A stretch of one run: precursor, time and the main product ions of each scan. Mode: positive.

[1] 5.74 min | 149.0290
45.979	57
46.995	244
47.996	85
57.038	57
62.982	57
65.040	512
74.008	999
75.010	823
88.025	57
89.025	85
102.003	85
103.005	57
120.013	57
121.038	85

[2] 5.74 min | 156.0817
56.052	154
68.050	69
69.046	63
81.046	117
82.054	211
83.063	555
93.048	431
95.064	86
96.057	578
110.076	999
138.069	46

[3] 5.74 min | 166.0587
46.029	63
56.050	999
74.024	877
75.029	174
83.061	48
84.045	48
96.060	48
102.057	141
103.055	110
110.073	65
120.082	212

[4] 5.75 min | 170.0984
56.051	72
68.051	70
81.047	90
83.063	464
96.070	200
97.078	111
109.078	130
124.092	999
125.074	41

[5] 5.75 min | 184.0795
45.036	74
56.051	92
71.076	434
81.046	92
83.064	308
86.100	999
96.075	92
97.075	74
98.986	899
104.109	92
109.083	92
111.008	92
124.089	879
125.003	971

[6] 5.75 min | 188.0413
42.032	250
43.026	250
55.903	250
58.066	749
72.081	999
84.045	999
86.103	500
98.984	749
100.078	749
112.044	500
114.096	500
118.075	500
125.003	500
139.045	500

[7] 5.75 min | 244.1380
70.066	999
84.048	73
130.053	138
147.081	69

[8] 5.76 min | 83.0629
42.034	999
43.043	74
54.036	74
56.053	148
66.035	74
83.064	111

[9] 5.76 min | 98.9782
41.028	355
42.036	473
43.020	355
46.046	101
47.003	101
50.985	101
53.039	118
54.037	118
54.987	999
56.965	355
58.040	118
71.952	473
80.974	118
82.016	118

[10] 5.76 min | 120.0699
56.051	999
57.035	149
58.066	41
74.063	198
102.094	43

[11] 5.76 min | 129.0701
56.051	261
66.036	87
83.064	999

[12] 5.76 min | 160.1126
41.039	67
43.018	134
55.057	220
56.051	298
59.050	134
60.060	100
62.983	167
66.036	100
70.065	100
72.083	134
83.063	877
100.081	999
101.060	167
114.037	134

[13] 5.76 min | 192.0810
42.037	333
43.020	333
56.051	333
58.996	333
60.081	333
70.099	333
82.072	666
87.971	666
90.919	333
100.081	999
101.062	333
102.091	999
103.970	333
119.047	333

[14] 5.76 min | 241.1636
54.985	44
58.066	255
60.083	30
70.069	44
84.079	59
86.099	139
98.977	484
104.109	296
128.113	88
137.004	59
166.070	342
184.086	44
196.108	82
241.164	999

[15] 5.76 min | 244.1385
70.068	999
84.047	57
130.053	200
147.081	57

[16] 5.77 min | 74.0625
40.068	285
42.036	666
44.511	333
45.035	333
46.068	333
46.776	333
52.683	333
53.136	333
56.050	999
57.033	666
58.031	333
59.747	333
60.710	333
63.001	333

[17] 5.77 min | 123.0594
41.027	133
42.035	999
53.040	125
78.036	178
80.048	419
123.057	198

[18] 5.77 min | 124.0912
42.035	999
56.052	57
82.055	41

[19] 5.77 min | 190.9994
56.051	999
59.056	999
62.983	999
69.045	500
76.041	500
80.040	500
81.045	999
83.068	500
84.048	999
84.965	500
88.041	500
95.064	500
100.014	500
148.119	999

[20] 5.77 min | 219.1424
56.051	79
84.083	999
129.105	123
130.091	92

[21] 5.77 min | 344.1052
70.070	51
84.085	149
98.987	144
116.074	51
120.008	51
197.044	141
217.976	68
225.075	68
241.077	51
269.069	391
280.088	68
326.096	378
327.087	68
344.100	999

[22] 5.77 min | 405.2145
86.101	108
101.074	67
134.048	67
187.152	999
191.075	50
215.149	84
365.122	84

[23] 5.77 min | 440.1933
105.945	38
143.123	38
150.013	38
164.035	38
187.155	57
215.141	38
252.108	38
261.054	38
277.020	38
339.139	76
366.148	57
396.170	381
422.184	57
440.197	999

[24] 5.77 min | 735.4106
66.903	24
125.056	24
132.175	24
140.074	24
167.798	24
171.052	24
203.065	24
214.070	24
248.732	24
257.826	24
269.705	24
396.184	48
440.197	165
735.412	999

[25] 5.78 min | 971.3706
267.913	9
527.294	9
624.422	9
734.818	9
735.408	26
849.113	9
882.032	9
927.424	9
941.382	9
968.384	13
971.378	999

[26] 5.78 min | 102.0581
41.040	335
42.040	201
43.056	201
44.042	67
46.034	67
54.000	134
56.051	999
58.067	405
59.074	134
61.035	67
79.967	67
84.049	67
87.867	67
96.891	67

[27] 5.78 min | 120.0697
56.051	999
57.035	154
74.062	171

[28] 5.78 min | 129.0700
56.050	280
66.035	84
83.063	999

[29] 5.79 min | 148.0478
46.996	239
74.008	999
84.047	91
85.049	299
88.024	77
102.003	77

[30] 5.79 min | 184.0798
45.033	82
60.083	134
71.076	184
74.007	367
82.999	102
85.051	84
86.099	999
98.987	405
101.012	51
111.007	64
125.003	824
166.073	64
184.081	64

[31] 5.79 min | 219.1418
84.083	999
129.107	92
130.090	63

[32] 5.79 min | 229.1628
58.067	117
60.081	169
70.068	999
96.084	53
114.058	106
124.078	107
126.094	41
142.091	874
229.165	619

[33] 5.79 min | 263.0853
47.040	116
51.966	116
58.068	348
60.081	232
70.066	999
71.073	116
72.083	232
86.100	464
104.997	232
124.082	232
142.093	579
191.077	232
204.011	886
229.165	690

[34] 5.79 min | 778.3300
44.916	7
130.051	7
136.076	7
139.030	7
148.854	7
149.962	7
191.044	20
204.007	7
268.288	7
278.716	7
283.890	7
718.231	14
775.928	14
778.329	999

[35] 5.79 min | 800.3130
191.044	17
263.807	9
272.902	9
307.880	9
308.014	17
317.029	9
321.749	9
326.889	9
336.355	9
356.877	9
770.316	43
778.329	214
782.302	17
800.313	999

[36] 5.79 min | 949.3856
395.027	6
770.305	6
800.317	62
946.487	6
949.386	999

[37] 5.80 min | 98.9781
41.027	500
42.037	999
43.020	500
50.968	250
54.986	749
55.959	250
56.968	250
59.062	250
62.952	250
71.060	250
71.954	999
80.971	250
82.069	500
84.909	250

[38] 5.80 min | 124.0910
42.035	999

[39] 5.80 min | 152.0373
56.050	339
84.045	999
107.072	76
134.067	50

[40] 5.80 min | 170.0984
56.050	67
68.051	67
81.046	111
83.063	537
96.071	200
97.078	120
109.078	102
124.090	999

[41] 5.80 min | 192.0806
56.051	98
58.996	65
68.052	98
81.047	195
82.056	65
83.063	548
84.047	65
93.044	65
95.064	65
96.071	310
97.075	163
102.091	98
109.080	207
124.092	999

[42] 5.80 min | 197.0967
42.019	73
56.051	73
56.964	73
59.061	73
68.051	145
70.068	73
70.953	73
72.940	218
83.064	218
84.999	73
93.044	145
95.063	999
110.071	627
152.074	218

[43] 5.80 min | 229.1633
58.067	133
59.074	52
60.081	170
70.068	999
114.057	91
124.079	92
142.089	717
229.163	625

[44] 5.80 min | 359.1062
191.048	999

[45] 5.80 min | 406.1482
188.155	44
191.048	999
388.138	44
406.154	613

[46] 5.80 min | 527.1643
191.048	718
359.107	999
381.085	112
527.162	197

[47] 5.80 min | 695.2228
191.046	63
359.105	201
381.085	41
527.162	999
549.144	78
695.221	180

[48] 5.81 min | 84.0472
41.040	331
42.037	230
43.008	62
44.016	104
55.020	83
56.051	999
66.036	41
84.047	379

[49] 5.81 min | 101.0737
41.039	223
56.050	999
84.047	252

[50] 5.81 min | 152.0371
56.051	93
84.047	999

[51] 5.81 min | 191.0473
41.039	40
44.051	80
45.045	80
56.052	121
57.928	40
60.081	40
62.062	161
62.983	401
82.027	40
82.976	40
84.045	999
128.073	161
173.040	201
191.044	507

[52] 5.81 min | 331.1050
124.012	338
141.036	85
185.030	999
203.039	49
313.098	121

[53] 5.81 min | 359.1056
191.048	999

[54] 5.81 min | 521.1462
191.042	434
207.027	42
353.082	999
357.060	52
375.071	535
521.145	865

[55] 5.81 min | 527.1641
191.046	685
359.108	999
381.088	150
527.162	189

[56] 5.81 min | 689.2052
191.048	300
353.090	41
359.108	496
375.055	41
381.088	54
521.145	999
525.118	112
527.165	110
543.128	774

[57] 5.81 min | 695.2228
359.105	171
527.162	999
549.151	74
695.221	160

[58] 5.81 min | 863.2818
359.097	84
527.159	999
695.221	398
717.211	208
863.277	984

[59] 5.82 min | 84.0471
41.041	227
55.021	81
56.051	999
84.047	344

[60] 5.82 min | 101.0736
41.039	311
56.051	999
84.047	225

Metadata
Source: Homo sapiens
Mass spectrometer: ABI Sciex 6600 TripleTOF
Strain: MCF-7
Material: breast cancer cells
Genotype: YEATS4 knockdown
Run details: sample source: MCF-7 cell; chromatography: Reversed phase; ACQUITY UPLC BEH Amide (100 x 2.1mm,1.7um)
Dataset: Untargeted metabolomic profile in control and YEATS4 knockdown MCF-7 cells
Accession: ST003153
